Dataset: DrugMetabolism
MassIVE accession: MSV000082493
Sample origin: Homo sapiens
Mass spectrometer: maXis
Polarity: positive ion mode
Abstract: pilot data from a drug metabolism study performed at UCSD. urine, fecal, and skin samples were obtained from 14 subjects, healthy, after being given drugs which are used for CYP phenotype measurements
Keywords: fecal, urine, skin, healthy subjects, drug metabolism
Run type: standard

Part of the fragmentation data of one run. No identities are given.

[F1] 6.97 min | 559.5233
192.0804 <10>; 213.9823 <13>; 224.8593 <21>; 330.8427 <10>; 352.8217 <11>; 388.8042 <11>; 519.3099 <13>; 533.1304 <11>; 557.4213 <11>; 559.5239 <100>

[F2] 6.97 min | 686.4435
80.9475 <100>; 196.8648 <43>; 206.8957 <41>; 245.0026 <38>; 284.9077 <39>; 455.8920 <51>; 519.2738 <41>; 520.2650 <41>; 545.2595 <43>; 557.3669 <48>

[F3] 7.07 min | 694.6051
200.8526 <39>; 252.8715 <36>; 286.8293 <42>; 305.8560 <36>; 310.1962 <34>; 311.2945 <39>; 339.7984 <42>; 675.5923 <100>; 676.6066 <85>; 691.5150 <41>

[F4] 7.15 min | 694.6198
159.9816 <36>; 251.0954 <31>; 348.9597 <35>; 437.2021 <32>; 478.8999 <33>; 510.1041 <34>; 524.9488 <49>; 675.6144 <39>; 676.6033 <43>; 694.6192 <100>

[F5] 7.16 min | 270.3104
80.9450 <9>; 82.9464 <6>; 99.0439 <8>; 186.0056 <5>; 232.1255 <6>; 267.2662 <9>; 270.3144 <100>

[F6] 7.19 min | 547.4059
90.9758 <23>; 193.0134 <23>; 198.9968 <18>; 208.8920 <28>; 219.0028 <18>; 305.1369 <100>; 323.1155 <18>; 396.9839 <22>; 430.8814 <17>; 545.3705 <17>

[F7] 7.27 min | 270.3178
81.0680 <8>; 82.9478 <7>; 98.1093 <9>; 149.0889 <7>; 152.0039 <8>; 186.2240 <6>; 229.9630 <6>; 242.2432 <6>; 251.0856 <5>; 270.3178 <100>

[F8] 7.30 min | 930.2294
282.0518 <8>; 355.0820 <8>; 360.0369 <8>; 377.1880 <9>; 400.8290 <7>; 431.0903 <9>; 667.7065 <9>; 690.0076 <9>; 927.8683 <9>; 930.2264 <100>

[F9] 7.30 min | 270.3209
132.9886 <36>; 186.2230 <56>; 213.0044 <34>; 254.2549 <100>

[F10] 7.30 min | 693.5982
196.8715 <40>; 216.9238 <54>; 570.3792 <50>; 610.8879 <42>; 633.1482 <40>; 675.5998 <100>; 676.6022 <48>; 677.6173 <50>; 689.9423 <42>; 691.6688 <42>

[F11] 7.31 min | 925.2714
149.0544 <18>; 216.9251 <25>; 299.0609 <19>; 355.0681 <100>; 371.1013 <56>; 429.0930 <33>; 430.0879 <25>; 579.4612 <20>; 620.7154 <19>; 757.7255 <21>

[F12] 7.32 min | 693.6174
82.9454 <9>; 169.0269 <9>; 226.9653 <11>; 243.9392 <11>; 423.3322 <9>; 439.3253 <17>; 632.6931 <9>; 675.6072 <36>; 676.6113 <29>; 693.6172 <100>

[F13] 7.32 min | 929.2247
206.9012 <6>; 211.0100 <6>; 277.9173 <6>; 339.1013 <6>; 342.0124 <6>; 355.0736 <12>; 356.0822 <10>; 371.1032 <6>; 500.7816 <6>; 929.2225 <100>

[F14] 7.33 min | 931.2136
156.9846 <8>; 201.9626 <8>; 216.9185 <13>; 468.7042 <9>; 706.7458 <8>; 828.3834 <8>; 844.5118 <8>; 927.2485 <12>; 929.2299 <100>; 931.2200 <48>

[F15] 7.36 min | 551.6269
254.8313 <9>; 264.8523 <7>; 298.3444 <23>; 306.1735 <7>; 311.8765 <6>; 340.9544 <7>; 351.8072 <7>; 361.2583 <10>; 532.2795 <7>; 551.6348 <100>

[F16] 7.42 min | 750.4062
216.9216 <29>; 272.0806 <11>; 485.7756 <10>; 548.8281 <10>; 581.8517 <10>; 691.2160 <12>; 709.3788 <100>; 710.3757 <42>; 711.3843 <66>; 712.3920 <35>

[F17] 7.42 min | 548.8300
138.9074 <44>; 216.9226 <100>; 260.1726 <23>; 284.9176 <25>; 298.3548 <32>; 309.3281 <32>; 344.8716 <24>; 349.8929 <26>; 462.7772 <27>; 519.7831 <28>

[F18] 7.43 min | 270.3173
137.0352 <5>; 140.0265 <6>; 146.0791 <6>; 184.0876 <5>; 186.2187 <13>; 190.1199 <6>; 202.9711 <6>; 211.0981 <6>; 254.1459 <6>; 270.3190 <100>

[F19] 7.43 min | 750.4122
226.9518 <58>; 267.0596 <15>; 582.6618 <15>; 693.3469 <27>; 709.3818 <100>; 710.3793 <69>; 711.3353 <22>; 711.3880 <53>; 712.3818 <22>; 713.3823 <16>

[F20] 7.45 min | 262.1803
122.0602 <6>; 134.0686 <9>; 189.0941 <6>; 192.8726 <5>; 243.0671 <5>; 262.1836 <100>

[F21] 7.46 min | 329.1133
238.0966 <16>; 271.0695 <17>; 279.1049 <21>; 283.1278 <33>; 288.0893 <18>; 299.0677 <38>; 312.0816 <16>; 313.0858 <21>; 314.0874 <19>; 329.1168 <100>

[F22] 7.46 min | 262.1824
95.0902 <7>; 138.1030 <5>; 147.0076 <7>; 161.0906 <5>; 164.1037 <5>; 190.1012 <5>; 204.1339 <5>; 206.1165 <6>; 260.1649 <7>; 262.1821 <100>

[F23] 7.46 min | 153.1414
118.8975 <3>; 131.1044 <6>; 153.1397 <100>

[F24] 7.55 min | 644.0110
207.0475 <11>; 215.9194 <8>; 232.9270 <8>; 262.9261 <9>; 312.8238 <11>; 392.8376 <10>; 412.8027 <10>; 432.7745 <10>; 572.6832 <10>; 644.0114 <100>

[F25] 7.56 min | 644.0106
84.9575 <7>; 206.9257 <7>; 232.9270 <7>; 263.8838 <6>; 292.8766 <6>; 326.8039 <10>; 573.7059 <8>; 573.9297 <8>; 637.7158 <7>; 644.0106 <100>

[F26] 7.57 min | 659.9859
160.9647 <9>; 248.9043 <13>; 380.8087 <9>; 449.2864 <12>; 474.2502 <9>; 486.9529 <11>; 573.4138 <11>; 588.6133 <10>; 629.8671 <11>; 659.9852 <100>
